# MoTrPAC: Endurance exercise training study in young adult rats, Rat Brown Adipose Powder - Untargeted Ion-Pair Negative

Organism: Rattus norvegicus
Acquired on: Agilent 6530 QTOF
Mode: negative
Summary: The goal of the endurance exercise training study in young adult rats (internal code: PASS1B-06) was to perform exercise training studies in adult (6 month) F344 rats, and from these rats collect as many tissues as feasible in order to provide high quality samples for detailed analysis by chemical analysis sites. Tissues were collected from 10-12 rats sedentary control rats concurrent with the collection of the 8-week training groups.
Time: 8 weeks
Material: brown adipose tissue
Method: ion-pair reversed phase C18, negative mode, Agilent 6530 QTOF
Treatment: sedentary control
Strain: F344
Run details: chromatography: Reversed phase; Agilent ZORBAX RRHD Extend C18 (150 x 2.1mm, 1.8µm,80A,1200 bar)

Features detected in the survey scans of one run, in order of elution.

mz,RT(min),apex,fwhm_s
805.145,10.05,6.9e3,6
1111.166,10.07,7.5e3,6
791.098,10.07,4.0e3,7
1133.149,10.07,3.0e3,6
790.038,10.07,2.8e3,4
782.112,10.07,2.1e3,6
706.122,10.08,8.4e3,6
389.079,10.08,5.0e3,5
769.117,10.08,2.2e3,7
788.037,10.08,2.2e3,6
720.144,10.10,5.8e3,9
763.098,10.10,2.2e3,6
938.195,10.12,8.3e3,6
457.603,10.12,3.8e3,6
515.089,10.12,3.1e3,6
803.838,10.12,2.8e3,13
960.177,10.13,3.2e3,6
605.136,10.13,3.1e3,6
668.148,10.15,2.8e3,7
217.004,10.15,2.7e3,30
700.175,10.15,2.5e3,7
443.124,10.15,2.4e3,6
143.992,10.18,2.3e3,24
399.100,10.20,1.0e4,6
644.147,10.20,6.0e3,6
964.230,10.20,5.8e3,6
540.075,10.20,3.6e3,6
338.989,10.20,2.9e3,4
484.077,10.22,3.2e3,5
141.017,10.23,2.5e3,20
467.182,10.25,5.7e3,6
726.171,10.27,3.3e3,6
664.118,10.27,2.5e3,13
772.161,10.27,2.3e3,7
422.088,10.30,6.2e3,6
130.944,10.32,2.3e3,22
124.984,10.33,5.2e3,24
326.194,10.33,3.5e3,26
161.913,10.33,2.5e3,16
225.927,10.35,4.3e3,29
734.159,10.35,2.6e3,20
694.127,10.40,4.1e3,7
1051.948,10.40,3.7e3,5
996.007,10.40,3.2e3,4
285.073,10.42,2.7e3,5
289.068,10.42,2.5e3,7
303.084,10.43,4.4e3,6
653.155,10.43,3.1e3,5
521.983,10.43,2.6e3,17
971.203,10.43,2.4e3,6
493.107,10.50,5.1e3,5
741.810,10.52,3.5e3,8
571.853,10.53,4.7e3,8
656.831,10.53,4.1e3,8
462.067,10.53,4.0e3,7
484.049,10.53,2.7e3,5
600.067,10.55,7.4e3,6
798.235,10.55,6.7e3,5
883.212,10.55,4.6e3,5
685.045,10.55,4.4e3,6
316.921,10.55,4.1e3,24
770.021,10.55,3.8e3,5
968.190,10.55,2.9e3,4
679.028,10.55,2.6e3,4
854.130,10.55,2.6e3,4
713.257,10.57,1.0e4,5
512.114,10.57,3.9e3,7
795.259,10.57,3.7e3,5
509.140,10.57,3.4e3,7
1081.378,10.57,3.1e3,4
594.051,10.57,2.7e3,6
443.065,10.57,2.6e3,6
530.038,10.57,2.6e3,5
130.944,10.57,2.4e3,8
896.094,10.57,2.1e3,5
527.970,10.58,8.1e3,14
612.948,10.58,6.0e3,7
486.876,10.58,5.2e3,10
401.899,10.58,4.4e3,10
719.908,10.58,3.6e3,10
231.944,10.58,2.7e3,25
504.943,10.58,2.6e3,9
433.124,10.58,2.3e3,7
804.884,10.58,2.3e3,11
634.930,10.60,4.3e3,7
465.108,10.60,2.8e3,5
347.151,10.62,7.3e3,4
877.924,10.62,7.0e3,6
991.116,10.62,3.2e3,4
962.901,10.62,2.8e3,4
1047.880,10.62,2.3e3,3
850.110,10.62,2.1e3,6
1195.933,10.62,2.1e3,4
792.946,10.63,1.1e4,6
698.984,10.63,3.5e3,5
786.928,10.63,3.0e3,6
720.967,10.63,2.5e3,6
1108.005,10.65,7.2e3,6
782.134,10.65,5.9e3,5
679.969,10.65,5.8e3,6
1086.025,10.65,5.5e3,6
1129.987,10.65,5.4e3,6
913.009,10.65,4.9e3,4
701.951,10.65,4.8e3,5
902.019,10.65,4.1e3,4
1192.036,10.65,3.3e3,4
1151.968,10.65,3.2e3,6
678.952,10.65,3.0e3,5
616.976,10.65,2.6e3,6
700.933,10.65,2.5e3,5
812.241,10.65,2.2e3,5
1197.011,10.65,2.1e3,6
708.123,10.67,6.9e3,5
771.119,10.67,5.2e3,5
793.099,10.67,4.7e3,4
878.075,10.67,2.5e3,5
854.082,10.67,2.2e3,5
832.100,10.68,5.1e3,9
828.113,10.72,3.8e3,9
593.021,10.73,5.1e3,6
882.118,10.73,2.7e3,6
884.076,10.73,2.6e3,9
909.661,10.73,2.5e3,5
904.106,10.73,2.5e3,9
52.029,10.73,2.2e3,5
885.094,10.75,3.8e3,9
621.038,10.77,1.1e4,7
1035.173,10.77,7.0e3,10
976.086,10.77,6.1e3,9
482.962,10.77,5.3e3,26
1057.155,10.77,2.4e3,10
627.122,10.78,3.2e3,6
1061.064,10.78,3.1e3,10
1057.046,10.80,2.5e3,6
638.031,10.83,3.9e3,8
934.188,10.83,2.7e3,7
782.134,10.85,7.5e3,7
225.927,10.85,2.2e3,4
755.074,10.87,5.2e3,5
798.094,10.87,2.3e3,5
776.111,10.88,6.2e3,7
851.044,10.90,7.8e3,7
873.026,10.90,4.0e3,7
606.931,10.90,3.9e3,9
788.048,10.90,3.7e3,7
624.905,10.90,2.9e3,12
561.909,10.90,2.7e3,7
750.130,10.90,2.7e3,13
603.957,10.90,2.5e3,11
621.912,10.90,2.5e3,9
558.901,10.90,2.2e3,13
1012.985,10.92,1.1e4,6
1034.967,10.92,9.5e3,7
1056.948,10.92,5.5e3,6
713.171,10.92,4.1e3,6
521.007,10.92,4.0e3,8
739.203,10.92,2.4e3,9
1050.934,10.92,2.4e3,7
634.930,10.93,4.5e3,14
1078.931,10.93,3.2e3,7
1023.183,10.93,3.1e3,6
628.913,10.93,2.6e3,8
845.026,10.93,2.2e3,7
590.961,10.93,2.2e3,8
612.948,10.95,9.3e3,11
549.953,10.95,2.7e3,9
941.031,10.95,2.6e3,6
1100.911,10.95,2.1e3,6
697.925,10.95,2.1e3,17
907.095,10.97,5.7e3,7
719.907,10.97,3.7e3,16
804.884,10.97,2.2e3,18
652.047,10.98,7.8e3,6
674.028,10.98,3.3e3,5
938.025,10.98,2.9e3,8
802.124,11.05,2.4e3,5
462.191,11.07,1.0e4,11
439.076,11.10,3.2e3,5
316.921,11.12,2.6e3,9
772.179,11.13,3.3e3,6
401.899,11.15,3.1e3,17
231.943,11.15,2.6e3,13
656.832,11.17,3.3e3,16
486.876,11.18,3.8e3,17
194.989,11.20,4.4e3,8
826.788,11.20,2.6e3,9
187.008,11.20,2.1e3,4
115.921,11.22,6.9e3,8
395.149,11.22,4.2e3,11
741.809,11.22,2.5e3,17
100.934,11.23,7.5e3,8
822.126,11.23,3.8e3,5
823.128,11.23,3.4e3,6
571.853,11.23,3.3e3,16
241.011,11.23,3.3e3,8
1064.203,11.23,2.9e3,5
112.986,11.23,2.2e3,8
99.926,11.23,2.1e3,8
1042.221,11.25,8.9e3,6
1146.069,11.25,8.4e3,6
63.993,11.25,5.0e3,9
161.914,11.25,4.4e3,11
945.133,11.25,3.6e3,6
561.541,11.25,3.3e3,13
1168.050,11.25,2.4e3,8
128.950,11.25,2.2e3,13
1159.101,11.27,5.7e3,13
185.027,11.27,2.4e3,5
62.988,11.28,2.9e3,11
1108.624,11.28,2.6e3,9
162.998,11.28,2.4e3,3
1097.633,11.30,7.9e3,6
226.995,11.30,3.9e3,6
1090.150,11.30,3.0e3,6
1121.152,11.30,2.4e3,7
1127.095,11.32,6.8e3,10
207.012,11.32,3.0e3,5
1109.123,11.33,8.5e3,8
546.076,11.33,8.0e3,7
1104.146,11.33,6.2e3,12
1131.101,11.33,4.4e3,10
1153.087,11.33,2.1e3,10
1115.641,11.35,2.5e3,6
784.147,11.35,2.2e3,7
1014.151,11.37,9.4e3,6
940.622,11.37,7.7e3,5
951.612,11.38,4.5e3,5
1036.130,11.38,3.2e3,6
999.316,11.38,3.1e3,7
867.044,11.38,2.8e3,6
952.111,11.38,2.3e3,6
852.139,11.40,1.0e4,6
798.094,11.40,2.9e3,5
1182.633,11.40,2.5e3,4
889.028,11.40,2.4e3,7
1064.998,11.42,6.6e3,5
1103.143,11.43,8.0e3,6
1125.112,11.43,5.4e3,6
1149.975,11.43,3.5e3,5
1147.098,11.43,2.2e3,5
161.914,11.45,3.7e3,33
399.322,11.48,5.7e3,9
402.297,11.48,5.7e3,7
1107.014,11.48,5.2e3,7
560.274,11.48,3.7e3,5
549.169,11.48,3.1e3,5
339.301,11.48,2.8e3,9
685.133,11.48,2.7e3,6
552.232,11.48,2.2e3,5
915.076,11.50,1.1e4,6
937.058,11.50,1.0e4,7
852.088,11.50,1.0e4,7
1022.034,11.50,8.2e3,6
1191.990,11.50,3.3e3,7
489.239,11.50,2.7e3,6
432.181,11.52,4.6e3,6
1140.324,11.52,2.7e3,4
366.265,11.53,1.1e4,6
1055.348,11.53,4.5e3,5
116.928,11.53,2.9e3,55
404.150,11.53,2.4e3,7
369.240,11.55,2.3e3,7
927.121,11.57,5.0e3,6
910.149,11.57,3.4e3,6
637.288,11.58,6.0e3,6
818.014,11.58,5.8e3,7
866.158,11.60,4.2e3,7
785.152,11.61,3.5e3,5
1144.170,11.66,9.1e3,6
1166.152,11.66,4.0e3,6
560.592,11.66,4.0e3,7
1188.135,11.66,2.8e3,6
212.979,11.68,9.9e3,6
168.990,11.68,6.2e3,5
477.184,11.68,5.3e3,5
357.312,11.71,2.7e3,10
380.033,11.73,2.2e3,6
784.150,11.75,1.0e4,6
756.184,11.76,4.6e3,6
201.023,11.78,1.0e4,5
485.334,11.81,2.8e3,8
822.134,11.83,3.4e3,6
259.001,11.83,3.2e3,12
339.302,11.85,1.0e4,7
244.986,11.93,3.9e3,11
231.944,11.95,3.7e3,37
343.260,11.96,4.2e3,9
276.992,11.96,2.5e3,8
316.921,11.98,6.7e3,36
180.990,11.98,2.5e3,10
571.854,12.00,7.0e3,33
741.809,12.00,5.9e3,29
911.764,12.01,4.3e3,27
357.312,12.01,4.2e3,7
826.786,12.03,5.5e3,28
996.740,12.03,4.2e3,25
880.175,12.03,2.3e3,6
486.876,12.05,7.0e3,34
656.831,12.05,6.9e3,30
1081.719,12.05,3.8e3,17
1166.696,12.05,3.1e3,17
401.899,12.06,5.5e3,35
143.992,12.08,2.6e3,30
387.026,12.10,2.6e3,6
1051.940,12.10,2.1e3,4
432.271,12.11,8.7e3,8
463.016,12.11,5.0e3,11
990.725,12.11,2.7e3,5
219.978,12.13,9.6e3,10
381.010,12.13,6.3e3,10
465.987,12.13,4.0e3,6
984.708,12.13,2.5e3,21
386.958,12.13,2.4e3,13
423.011,12.13,2.1e3,22
299.007,12.15,7.9e3,13
222.952,12.15,7.6e3,10
374.993,12.15,5.6e3,9
383.984,12.15,5.4e3,12
301.981,12.15,4.0e3,12
539.001,12.15,3.2e3,9
770.200,12.15,2.7e3,6
858.131,12.16,5.3e3,7
377.968,12.16,4.1e3,8
456.999,12.16,3.3e3,11
729.775,12.16,3.2e3,12
814.751,12.16,3.1e3,14
459.972,12.16,2.8e3,9
380.941,12.16,2.7e3,7
899.730,12.16,2.5e3,17
937.094,12.16,2.3e3,6
644.798,12.18,4.0e3,9
474.842,12.18,3.2e3,9
723.052,12.18,2.4e3,8
808.031,12.18,2.4e3,12
389.865,12.18,2.3e3,5
310.904,12.20,6.0e3,19
889.061,12.20,2.4e3,7
559.820,12.21,3.9e3,9
395.882,12.23,7.0e3,23
565.837,12.23,5.6e3,40
389.240,12.25,4.5e3,8
480.860,12.26,4.0e3,34
430.329,12.30,4.6e3,7
848.150,12.30,2.6e3,7
243.899,12.30,2.4e3,22
820.769,12.31,3.9e3,56
386.229,12.31,2.9e3,7
242.176,12.31,2.7e3,5
427.355,12.31,2.7e3,7
735.792,12.35,4.5e3,37
210.150,12.36,5.9e3,6
990.724,12.36,2.7e3,66
502.222,12.36,2.1e3,11
408.055,12.38,4.9e3,6
650.815,12.38,4.8e3,33
1075.701,12.38,2.7e3,72
343.260,12.38,2.3e3,5
905.747,12.40,3.5e3,38
414.261,12.46,9.8e3,6
872.145,12.46,5.1e3,6
924.125,12.46,3.6e3,7
1173.039,12.46,2.1e3,4
405.229,12.48,2.8e3,6
1009.103,12.48,2.8e3,7
481.015,12.48,2.6e3,20
495.032,12.48,2.6e3,17
387.025,12.48,2.5e3,24
1094.080,12.48,2.4e3,7
748.153,12.48,2.3e3,6
449.014,12.53,2.2e3,20
1160.678,12.55,2.2e3,28
100.934,12.58,3.2e3,56
531.019,12.60,2.7e3,8
294.983,12.60,2.5e3,7
451.028,12.60,2.4e3,30
391.009,12.60,2.2e3,25
443.016,12.61,2.5e3,16
523.034,12.61,2.3e3,20
557.026,12.61,2.1e3,8
514.282,12.63,4.4e3,10
682.224,12.63,2.5e3,6
597.246,12.65,4.5e3,6
760.478,12.65,2.9e3,7
481.020,12.65,2.8e3,13
507.026,12.65,2.1e3,6
454.050,12.66,4.2e3,5
431.029,12.66,2.7e3,8
484.376,12.66,2.6e3,5
589.035,12.66,2.4e3,10
537.038,12.66,2.1e3,5
274.112,12.68,4.2e3,4
509.032,12.68,2.6e3,27
515.029,12.68,2.6e3,8
495.028,12.70,2.8e3,24
505.025,12.70,2.1e3,5
551.025,12.70,2.1e3,10
525.281,12.71,4.1e3,5
637.035,12.71,2.2e3,14
679.030,12.71,2.1e3,12
527.032,12.73,3.0e3,35
